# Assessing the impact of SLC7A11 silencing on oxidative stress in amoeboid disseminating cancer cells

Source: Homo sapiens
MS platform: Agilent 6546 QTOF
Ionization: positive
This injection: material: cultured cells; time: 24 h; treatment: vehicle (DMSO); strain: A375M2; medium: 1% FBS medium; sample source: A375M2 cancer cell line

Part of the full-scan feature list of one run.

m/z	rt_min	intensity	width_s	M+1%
532.436	0.15	6.6e4	4	-
214.916	0.20	1.7e5	6	4
198.939	0.20	6.2e4	6	16
140.916	0.20	3.7e4	7	-
136.930	0.42	3.9e4	7	-
126.127	0.49	5.2e4	19	10
246.933	0.89	6.3e4	27	4
376.891	0.94	6.5e4	27	4
218.938	0.95	6.5e4	29	-
214.917	1.20	1.7e5	54	-
118.920	1.22	9.3e4	60	-
102.925	1.22	3.9e4	63	-
196.906	1.32	1.5e5	56	-
412.860	1.34	3.7e4	34	-
726.838	1.62	3.7e4	48	-
176.970	1.72	7.5e5	47	-
352.933	1.72	1.2e5	43	4
158.960	1.74	7.7e5	55	-
140.949	1.79	1.1e5	57	-
374.911	1.82	1.1e5	59	-
550.874	1.84	6.6e4	59	6
742.805	1.84	4.6e4	66	9
198.952	1.90	2.5e5	77	-
566.843	2.04	1.4e5	78	-
372.869	2.32	3.5e4	81	4
390.880	2.37	2.2e5	85	-
374.908	2.52	6.2e4	5	-
220.934	2.54	3.7e4	49	-
588.823	2.54	3.5e4	47	-
412.860	2.57	3.9e4	33	-
203.222	2.67	3.5e4	8	12
374.902	2.72	1.8e5	8	18
396.884	2.72	3.4e4	6	28
146.164	2.74	3.7e4	12	12
180.929	2.76	1.8e5	12	15
239.965	2.76	7.8e4	12	18
198.939	2.77	2.7e5	12	16
396.872	2.77	7.3e4	10	42
102.942	2.81	7.7e4	13	13
209.924	2.84	4.1e4	9	45
